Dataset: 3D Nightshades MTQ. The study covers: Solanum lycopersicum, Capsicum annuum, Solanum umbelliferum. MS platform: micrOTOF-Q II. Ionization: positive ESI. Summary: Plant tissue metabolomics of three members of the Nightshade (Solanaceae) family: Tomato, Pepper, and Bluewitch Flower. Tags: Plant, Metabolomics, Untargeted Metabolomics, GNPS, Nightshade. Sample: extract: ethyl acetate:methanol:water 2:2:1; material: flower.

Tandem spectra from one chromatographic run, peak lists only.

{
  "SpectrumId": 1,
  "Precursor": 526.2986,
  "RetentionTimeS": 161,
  "masses": [97.0271, 115.0396, 127.0388, 145.0511, 161.1340, 253.1985, 255.2132, 412.3237, 414.3366, 416.3553, 417.3545, 428.3565, 429.3555, 430.3384, 432.3492, 433.3473, 456.2008, 457.2068, 457.7124, 519.7679, 520.2618, 520.7602],
  "heights": [1234, 1821, 1348, 988, 2168, 1221, 1902, 874, 1307, 10000, 3003, 2703, 1027, 1394, 2676, 827, 820, 8540, 3428, 4109, 4143, 1221]
}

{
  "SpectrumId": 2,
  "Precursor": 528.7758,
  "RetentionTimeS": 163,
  "masses": [127.0359, 161.1358, 255.2134, 271.2070, 273.2188, 414.3318, 416.3530, 417.3555, 418.3736, 426.3293, 456.2052, 457.2081, 457.7122, 458.2165, 458.7133, 519.2557, 519.7661, 520.2649, 520.7611, 526.7571, 527.2579, 528.7737],
  "heights": [68, 121, 129, 84, 97, 78, 498, 181, 81, 146, 76, 814, 412, 89, 69, 100, 363, 375, 207, 129, 108, 10000]
}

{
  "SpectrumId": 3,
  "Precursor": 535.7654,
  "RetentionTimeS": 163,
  "masses": [145.0513, 161.1336, 255.2136, 273.2251, 414.3365, 416.3543, 432.3470, 456.2009, 456.6996, 457.2082, 457.7090, 458.2108, 524.7561, 525.2562, 526.7585, 527.2578, 527.7656, 528.2655, 528.7706, 529.2767, 533.7654, 535.7690],
  "heights": [338, 1594, 1005, 399, 528, 348, 634, 1047, 728, 10000, 5103, 1213, 692, 344, 1582, 1060, 5386, 2893, 2167, 538, 2844, 1065]
}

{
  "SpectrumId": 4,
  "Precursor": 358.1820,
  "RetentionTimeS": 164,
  "masses": [112.1144, 123.0447, 163.0404, 239.2160, 255.2123, 261.0363, 273.2198, 283.2435, 294.1799, 300.1617, 309.2542, 310.1095, 311.1379, 320.1621, 323.1505, 334.1593, 335.1768, 342.6784, 343.1800, 347.0885, 349.6810, 358.1850],
  "heights": [901, 1390, 850, 734, 2329, 721, 1094, 1300, 721, 798, 1055, 939, 927, 746, 1120, 1171, 1133, 746, 1017, 1338, 888, 10000]
}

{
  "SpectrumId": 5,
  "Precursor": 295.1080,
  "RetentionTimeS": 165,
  "masses": [85.0257, 89.0181, 97.0258, 98.0299, 99.0412, 103.0354, 104.0450, 109.0256, 115.0395, 116.0457, 117.0299, 127.0381, 133.0494, 145.0537, 149.0577, 241.0704],
  "heights": [256, 384, 10000, 531, 749, 525, 237, 1057, 6416, 583, 237, 1146, 2125, 717, 314, 218]
}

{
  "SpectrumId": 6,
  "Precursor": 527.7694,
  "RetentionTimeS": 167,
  "masses": [145.0492, 161.1334, 253.1962, 255.2138, 329.0842, 358.1740, 358.8438, 414.3365, 415.3373, 416.3528, 417.3541, 456.1966, 456.6993, 457.2072, 457.7065, 462.7578, 518.7567, 519.2532, 519.7659, 520.2631, 520.7693, 527.7642],
  "heights": [143, 139, 93, 207, 113, 504, 95, 457, 119, 555, 220, 491, 199, 656, 352, 79, 416, 413, 535, 416, 200, 10000]
}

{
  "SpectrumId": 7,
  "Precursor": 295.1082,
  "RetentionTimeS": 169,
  "masses": [85.0254, 86.0293, 87.0384, 97.0259, 98.0288, 99.0338, 103.0419, 109.0268, 115.0394, 116.0404, 127.0380, 133.0493, 139.0367, 145.0518, 208.1741, 241.0729],
  "heights": [331, 283, 361, 10000, 555, 283, 468, 799, 7632, 653, 1384, 1267, 555, 809, 370, 546]
}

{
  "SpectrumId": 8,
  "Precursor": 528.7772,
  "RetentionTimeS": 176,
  "masses": [145.0509, 161.1352, 255.2146, 329.0859, 358.1782, 358.8432, 416.3546, 417.3581, 457.2086, 457.7102, 458.2127, 462.7545, 519.7695, 520.2670, 520.7654, 521.2678, 528.7778],
  "heights": [57, 105, 136, 61, 350, 78, 476, 155, 610, 356, 104, 62, 413, 392, 172, 61, 10000]
}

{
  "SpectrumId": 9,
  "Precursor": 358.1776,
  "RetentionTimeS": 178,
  "masses": [97.0291, 98.9733, 127.0401, 147.1186, 161.1339, 182.0362, 191.0421, 201.0083, 219.0220, 237.0317, 242.0582, 248.0544, 255.2116, 257.0617, 261.0301, 263.0637, 273.2233, 279.0420, 308.0839, 316.2664, 326.7003, 329.0898],
  "heights": [3411, 2612, 2800, 3721, 7266, 3003, 4844, 4519, 5889, 4749, 10000, 3438, 7969, 4033, 6279, 5708, 7769, 4587, 2788, 3923, 3843, 3708]
}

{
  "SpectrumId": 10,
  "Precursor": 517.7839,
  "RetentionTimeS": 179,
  "masses": [97.0256, 109.0268, 115.0396, 127.0395, 145.0511, 161.1332, 163.0613, 241.0720, 255.2140, 256.2142, 273.2236, 295.1059, 414.3385, 416.3550, 417.3567, 418.3576, 435.2787, 505.7685, 513.7685, 514.2706, 514.7714, 515.2697],
  "heights": [325, 132, 337, 325, 349, 275, 118, 203, 905, 141, 438, 192, 191, 10000, 2908, 360, 219, 125, 1102, 1151, 1364, 377]
}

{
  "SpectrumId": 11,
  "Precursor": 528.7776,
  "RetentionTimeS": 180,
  "masses": [161.1346, 255.2144, 358.1762, 416.3541, 417.3553, 457.2086, 457.7108, 458.2101, 462.7528, 519.7690, 520.2637, 520.7654, 521.2692, 528.7767],
  "heights": [96, 121, 91, 383, 126, 577, 333, 96, 77, 439, 414, 153, 54, 10000]
}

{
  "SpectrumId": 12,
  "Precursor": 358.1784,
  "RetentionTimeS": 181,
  "masses": [97.0256, 147.1163, 161.1336, 191.0404, 201.0068, 219.0214, 237.0321, 242.0575, 248.0546, 251.0660, 255.2143, 256.2151, 257.0635, 261.0306, 263.0636, 273.2235, 279.0392, 308.0829, 314.1606, 317.6920, 329.0904, 345.0484],
  "heights": [2773, 2727, 6118, 3408, 5991, 6294, 4690, 8574, 4280, 4944, 10000, 2505, 3440, 9048, 6958, 5088, 4231, 2678, 2583, 3296, 2756, 3328]
}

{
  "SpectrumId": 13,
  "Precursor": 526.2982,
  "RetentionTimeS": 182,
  "masses": [97.0264, 115.0394, 124.1120, 127.0396, 145.0493, 161.1351, 255.2156, 273.2251, 358.1768, 358.8396, 416.3550, 417.3580, 447.7501, 457.2090, 457.7117, 458.2115, 462.7562, 479.1406, 519.7709, 520.2650, 520.7635, 521.2656],
  "heights": [540, 688, 754, 523, 703, 1642, 1592, 512, 1320, 463, 10000, 3259, 591, 9136, 3713, 1014, 743, 495, 5679, 6318, 1732, 487]
}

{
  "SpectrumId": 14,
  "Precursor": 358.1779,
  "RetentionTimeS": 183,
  "masses": [147.1173, 158.9958, 159.1216, 161.1329, 169.0259, 182.0372, 201.0067, 219.0222, 237.0305, 242.0576, 248.0569, 255.2152, 257.0626, 263.0583, 273.2227, 279.0393, 308.0806, 316.2698, 317.6909, 326.6967, 329.0839, 358.1727],
  "heights": [3586, 2974, 3760, 6143, 2654, 3735, 9780, 8696, 6460, 9927, 2998, 10000, 4348, 4104, 5332, 3687, 2581, 3318, 3071, 2703, 3022, 3513]
}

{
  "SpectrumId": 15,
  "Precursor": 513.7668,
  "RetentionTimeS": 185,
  "masses": [147.1190, 161.1312, 191.1547, 223.0587, 255.2162, 273.2211, 295.1120, 339.1089, 403.2340, 414.3401, 416.3554, 417.3513, 418.3589, 431.8685, 442.2034, 442.7028, 447.7461, 468.2361, 504.7636, 505.2550, 506.2545, 513.7664],
  "heights": [221, 240, 114, 120, 240, 249, 137, 116, 124, 154, 2255, 449, 131, 118, 626, 367, 206, 150, 415, 385, 147, 10000]
}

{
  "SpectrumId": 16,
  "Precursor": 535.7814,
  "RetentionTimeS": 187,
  "masses": [138.1302, 161.1364, 222.1165, 255.2158, 430.3716, 431.3715, 457.2062, 457.7116, 526.7778, 527.2701, 527.7722, 533.7698, 535.7817],
  "heights": [51, 59, 56, 76, 334, 92, 403, 278, 298, 389, 177, 82, 10000]
}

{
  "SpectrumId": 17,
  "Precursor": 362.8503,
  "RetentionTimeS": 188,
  "masses": [148.9881, 161.1326, 164.9727, 173.1310, 182.0351, 184.1774, 186.0682, 192.0545, 226.1123, 237.0245, 242.0690, 255.2186, 256.2180, 263.0518, 273.2230, 274.2307, 279.0366, 300.9905, 326.1347, 345.7139, 354.2163, 361.1967],
  "heights": [3008, 10000, 2932, 3984, 3008, 3760, 3157, 4211, 2932, 4661, 3760, 7368, 5791, 4136, 4963, 4736, 2781, 2781, 2856, 3083, 3384, 4136]
}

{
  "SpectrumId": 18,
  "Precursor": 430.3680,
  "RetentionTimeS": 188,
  "masses": [99.0457, 140.1381, 159.1184, 161.1351, 162.1374, 178.0829, 199.1508, 207.0633, 233.0471, 237.0834, 255.2117, 256.2113, 273.2271, 274.2294, 312.1625, 355.1608, 398.3370, 412.3498, 414.3413, 416.3577, 417.3536, 430.3659],
  "heights": [688, 688, 509, 2104, 591, 715, 646, 701, 660, 536, 2820, 729, 1912, 660, 564, 633, 633, 949, 1046, 10000, 4155, 9961]
}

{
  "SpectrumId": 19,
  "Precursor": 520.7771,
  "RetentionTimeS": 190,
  "masses": [97.0267, 115.0365, 126.1271, 127.0345, 137.0972, 145.0494, 161.1299, 163.0587, 222.1122, 255.2088, 273.2223, 275.2073, 330.1062, 414.3260, 416.3512, 417.3559, 418.3531, 449.2107, 449.7129, 511.7689, 512.2759, 520.7712],
  "heights": [222, 287, 228, 327, 355, 404, 336, 266, 244, 892, 247, 540, 216, 219, 6890, 1519, 324, 386, 463, 488, 302, 10000]
}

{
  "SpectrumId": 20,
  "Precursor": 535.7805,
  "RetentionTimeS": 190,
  "masses": [145.0477, 193.0567, 255.2212, 267.1007, 273.2164, 319.0586, 358.1768, 416.3510, 430.3579, 457.2110, 457.7053, 458.2081, 463.1884, 516.3387, 526.7771, 527.2678, 527.7604, 528.2730, 528.7579, 529.2771, 533.1889, 535.7797],
  "heights": [404, 295, 262, 283, 331, 275, 275, 452, 376, 513, 573, 481, 279, 271, 299, 468, 549, 347, 275, 291, 367, 10000]
}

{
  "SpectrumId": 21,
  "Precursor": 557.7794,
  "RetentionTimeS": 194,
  "masses": [161.1330, 275.2025, 293.2133, 389.7116, 390.1987, 399.2147, 416.3580, 457.2078, 457.7079, 458.1981, 470.7368, 471.2385, 513.2498, 526.7565, 527.7646, 528.2628, 528.7684, 535.7476, 536.7528, 537.2574, 537.7579, 548.7795],
  "heights": [1202, 2588, 863, 893, 819, 826, 1158, 4116, 2058, 1092, 2332, 1417, 1121, 1144, 10000, 5509, 2626, 1092, 4100, 2397, 878, 1003]
}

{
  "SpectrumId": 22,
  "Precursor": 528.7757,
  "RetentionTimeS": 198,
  "masses": [126.1289, 127.0370, 145.0529, 161.1344, 255.2111, 416.3518, 417.3561, 457.2062, 457.7087, 458.2146, 519.7686, 520.2655, 520.7624, 528.7740],
  "heights": [67, 62, 75, 146, 126, 417, 134, 591, 300, 51, 350, 381, 118, 10000]
}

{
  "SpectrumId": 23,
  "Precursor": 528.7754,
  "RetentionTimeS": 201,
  "masses": [124.1170, 145.0481, 161.1350, 255.2108, 329.0903, 416.3513, 417.3563, 457.2072, 457.7097, 458.2088, 519.7716, 520.2650, 520.7581, 521.2707, 528.7747],
  "heights": [61, 50, 88, 74, 58, 349, 107, 604, 302, 64, 331, 356, 185, 65, 10000]
}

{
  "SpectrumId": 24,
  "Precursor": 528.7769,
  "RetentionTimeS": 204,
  "masses": [124.1109, 126.1266, 127.0381, 145.0489, 161.1299, 255.2168, 273.2159, 416.3564, 417.3564, 457.2059, 457.7057, 458.2132, 462.7537, 518.7495, 519.2491, 519.7669, 520.2640, 520.7639, 521.2694, 528.7736],
  "heights": [83, 67, 51, 61, 115, 100, 55, 282, 126, 673, 370, 93, 99, 52, 61, 362, 335, 152, 65, 10000]
}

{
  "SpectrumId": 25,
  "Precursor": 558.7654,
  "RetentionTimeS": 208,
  "masses": [128.0696, 129.1395, 310.1567, 327.1947, 389.7054, 457.2071, 457.7052, 470.7346, 499.2392, 513.2663, 514.2689, 519.2556, 519.7761, 525.7429, 526.7662, 527.2674, 527.7617, 528.2650, 528.7758, 529.2639, 536.7532, 537.2606],
  "heights": [1562, 1177, 1158, 1617, 1709, 4668, 3511, 3052, 1323, 1562, 1213, 1342, 1195, 1342, 2003, 1287, 10000, 6914, 3730, 1158, 9043, 3860]
}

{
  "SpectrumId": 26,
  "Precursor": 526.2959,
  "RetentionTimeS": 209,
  "masses": [109.0256, 115.0369, 126.1292, 145.0516, 147.1175, 161.1316, 165.1310, 255.2127, 414.3381, 416.3557, 417.3566, 447.7501, 456.2064, 456.6924, 457.2063, 457.7098, 458.2112, 464.1962, 499.2298, 519.7673, 520.2596, 520.7688],
  "heights": [1064, 1669, 920, 1406, 1327, 3259, 933, 3442, 2024, 6807, 3140, 1393, 1484, 1603, 10000, 5215, 2444, 920, 894, 4927, 7466, 2063]
}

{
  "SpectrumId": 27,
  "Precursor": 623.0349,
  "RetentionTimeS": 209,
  "masses": [245.9357, 269.9447, 287.9489, 289.9450, 290.9321, 291.9412, 309.9520, 311.9502, 331.9511, 351.9592, 373.9583, 393.9720, 413.9824, 415.9772, 455.9855, 457.9803, 475.9957, 477.9893, 540.0046, 541.0099, 558.0132, 623.0330],
  "heights": [805, 1507, 879, 1512, 1411, 978, 715, 697, 2689, 1333, 766, 2663, 1299, 1329, 2100, 927, 2191, 3724, 10000, 1022, 3980, 9768]
}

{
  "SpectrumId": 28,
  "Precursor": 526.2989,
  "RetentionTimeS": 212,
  "masses": [114.0897, 115.0389, 124.1078, 127.0383, 145.0503, 161.1324, 255.2083, 273.2231, 416.3516, 417.3523, 456.2114, 457.2048, 457.7110, 462.7655, 479.1348, 511.2783, 518.7637, 519.2534, 519.7625, 520.2638, 520.7625, 521.2751],
  "heights": [1331, 652, 928, 652, 1443, 1481, 1417, 1317, 6978, 991, 753, 10000, 2961, 1279, 1217, 840, 1029, 1267, 4077, 6099, 3237, 753]
}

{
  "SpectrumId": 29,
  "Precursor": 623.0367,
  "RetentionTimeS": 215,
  "masses": [125.9910, 267.9442, 269.9426, 274.9384, 287.9487, 289.9472, 290.9264, 329.9634, 331.9589, 351.0833, 351.9613, 393.9686, 413.9764, 415.9725, 455.9884, 457.9865, 475.9929, 477.9904, 540.0027, 541.0107, 558.0167, 623.0317],
  "heights": [874, 866, 811, 888, 667, 1821, 1052, 632, 1105, 954, 923, 2487, 1599, 1558, 1509, 716, 1667, 3634, 10000, 1182, 3239, 6970]
}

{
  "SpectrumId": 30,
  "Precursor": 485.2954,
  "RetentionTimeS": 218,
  "masses": [157.1020, 158.0896, 199.1504, 209.1342, 211.1480, 225.1719, 227.1516, 229.1607, 241.1988, 302.1715, 319.2434, 337.2547, 338.2647, 391.8151, 412.2854, 413.2849, 414.2794, 430.2926, 431.2936, 460.9000, 470.2925, 476.2852],
  "heights": [420, 546, 839, 810, 488, 693, 497, 400, 527, 527, 1892, 5435, 1190, 459, 10000, 3960, 878, 1776, 820, 400, 1503, 429]
}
